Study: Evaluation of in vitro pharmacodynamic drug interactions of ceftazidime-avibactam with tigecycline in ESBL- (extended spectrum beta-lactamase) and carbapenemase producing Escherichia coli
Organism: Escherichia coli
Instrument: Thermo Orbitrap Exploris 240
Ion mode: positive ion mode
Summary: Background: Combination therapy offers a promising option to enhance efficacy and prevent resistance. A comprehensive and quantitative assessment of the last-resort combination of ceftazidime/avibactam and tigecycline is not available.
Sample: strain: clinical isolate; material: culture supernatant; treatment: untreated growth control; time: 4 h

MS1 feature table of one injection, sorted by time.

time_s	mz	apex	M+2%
570	431.213	1.7e6	-
570	332.331	1.3e6	-
570	487.239	8.9e5	-
570	74.060	8.0e5	-
570	476.282	7.1e5	-
571	228.156	1.6e6	-
571	216.142	5.2e5	-
571	585.287	5.2e5	-
571	173.087	5.1e5	-
572	440.225	1.7e6	28
572	183.113	1.3e6	-
572	222.076	8.9e5	-
572	375.169	6.4e5	-
572	269.110	5.7e5	-
573	86.096	6.3e6	-
573	261.090	4.0e6	4
574	475.239	1.9e6	-
574	120.081	1.8e6	-
574	642.308	9.0e5	-
574	315.177	7.2e5	-
575	558.287	3.3e6	6
575	449.214	3.0e6	-
575	302.182	2.1e6	-
575	553.800	2.0e6	-
575	189.123	1.9e6	-
575	487.203	9.7e5	-
575	495.256	9.0e5	-
575	365.105	5.6e5	-
575	104.053	5.5e5	-
576	244.129	5.4e6	-
576	72.081	4.8e6	-
576	465.201	4.7e6	-
576	180.086	2.3e6	-
576	373.255	2.3e6	-
576	362.192	1.5e6	-
576	506.296	1.2e6	-
576	459.244	9.3e5	-
576	315.067	6.6e5	-
576	262.139	5.1e5	-
577	303.130	8.7e5	-
577	276.155	6.2e5	-
578	543.276	1.1e6	-
578	721.314	6.8e5	-
579	150.058	4.4e6	-
579	265.085	1.2e6	-
579	253.093	7.2e5	-
579	424.263	6.5e5	-
579	387.187	6.5e5	-
579	442.240	5.2e5	-
580	736.361	3.2e6	9
580	488.235	1.2e6	-
580	350.138	6.8e5	-
580	354.079	6.0e5	-
580	511.262	5.3e5	-
580	293.113	5.2e5	-
581	301.082	1.3e6	-
581	380.148	8.0e5	-
581	390.187	7.4e5	-
581	239.102	2.7e6	-
581	355.197	2.6e6	-
581	416.214	1.2e6	-
581	656.324	1.2e6	-
581	536.237	7.9e5	-
581	104.053	6.9e5	-
581	76.039	6.5e5	-
582	90.055	5.4e6	-
582	289.150	7.9e5	-
582	227.139	6.8e5	-
582	758.343	6.4e5	-
582	416.286	5.5e5	-
583	704.392	5.5e5	-
583	526.261	5.5e5	-
584	318.165	3.0e6	-
584	244.165	2.1e6	-
584	575.302	1.1e6	-
584	501.314	1.0e6	-
585	203.114	2.1e6	-
585	387.264	1.9e6	-
585	267.108	1.3e6	-
585	241.118	1.3e6	-
585	259.142	1.2e6	-
585	155.092	6.2e5	-
585	272.171	5.1e5	-
586	560.303	8.5e5	-
586	534.303	5.3e5	-
586	576.286	5.1e5	-
587	287.171	4.2e6	-
587	511.250	4.2e6	-
587	328.197	2.1e6	-
587	331.172	2.0e6	-
587	206.102	1.3e6	-
587	430.193	1.1e6	-
587	301.150	9.7e5	-
587	342.165	8.3e5	-
587	192.086	6.9e5	-
588	150.058	4.2e6	-
588	357.188	2.4e6	-
588	554.302	1.2e6	-
588	311.135	1.1e6	-
588	427.182	7.6e5	-
